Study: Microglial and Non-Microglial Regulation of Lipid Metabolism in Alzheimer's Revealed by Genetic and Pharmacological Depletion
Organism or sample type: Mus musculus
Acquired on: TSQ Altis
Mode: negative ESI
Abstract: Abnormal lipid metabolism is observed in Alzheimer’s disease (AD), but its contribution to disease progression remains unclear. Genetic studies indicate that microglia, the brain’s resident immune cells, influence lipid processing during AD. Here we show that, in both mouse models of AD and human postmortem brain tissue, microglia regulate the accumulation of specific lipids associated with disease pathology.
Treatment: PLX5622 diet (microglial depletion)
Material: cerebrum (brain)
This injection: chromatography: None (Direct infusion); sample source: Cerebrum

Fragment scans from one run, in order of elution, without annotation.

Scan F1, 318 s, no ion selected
#mass/charge	Relative (%)
564.501	100
550.391	96
551.559	26
628.418	23
609.337	21
646.638	14
561.417	13
674.550	11
649.751	9
621.337	8
661.417	6
648.917	6
644.833	3

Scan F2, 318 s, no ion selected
#mass/charge	Relative (%)
564.414	100
550.451	89
694.170	53
615.338	32
551.326	31
565.410	23
646.675	14
580.333	11
655.917	7
598.167	6

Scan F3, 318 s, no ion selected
#mass/charge	Relative (%)
564.341	100
550.464	68
551.518	41
565.278	30
647.683	27
567.583	14
548.088	8
646.675	7

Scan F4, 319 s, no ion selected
#mass/charge	Relative (%)
550.321	100
564.464	76
551.524	69
646.238	37
648.584	25
565.538	24
576.089	23
647.335	23
562.751	18
555.254	15
592.667	11
561.500	10
634.500	10
675.500	9
646.833	8
550.833	3

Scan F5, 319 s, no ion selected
#mass/charge	Relative (%)
550.448	100
564.419	62
592.669	17
565.425	16
551.387	9
562.668	5
555.333	5
536.417	3
646.836	3

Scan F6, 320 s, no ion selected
#mass/charge	Relative (%)
564.522	100
550.449	75
565.430	54
646.681	20
551.617	19
556.583	6
552.583	4
593.583	3

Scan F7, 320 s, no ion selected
#mass/charge	Relative (%)
564.412	100
550.406	54
552.750	22
566.651	18
560.219	17
551.507	15
565.563	11
646.669	9
508.083	9
647.493	8
582.336	5
621.673	4
618.667	4
630.583	3

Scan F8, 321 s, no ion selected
#mass/charge	Relative (%)
564.435	100
550.482	94
654.584	24
553.668	18
647.672	15
646.719	12
565.495	9
568.343	4
674.583	3
665.750	3

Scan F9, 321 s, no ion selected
#mass/charge	Relative (%)
564.509	100
550.419	70
565.450	45
577.418	18
646.667	13
551.714	6
615.434	3
662.585	3

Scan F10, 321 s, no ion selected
#mass/charge	Relative (%)
564.440	100
550.438	90
612.000	27
565.462	15
551.560	10
615.084	9
646.835	8
620.614	7
592.334	7
575.300	6
647.667	5
661.500	3
676.833	3

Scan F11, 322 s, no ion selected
#mass/charge	Relative (%)
564.415	100
550.308	67
565.501	60
647.548	24
551.476	20
666.667	6
592.419	5
550.833	3

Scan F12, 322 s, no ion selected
#mass/charge	Relative (%)
564.569	100
550.585	56
551.445	25
665.420	22
646.509	15
565.620	13
566.417	12
620.253	11
610.417	8
647.470	6
618.667	4
619.510	4
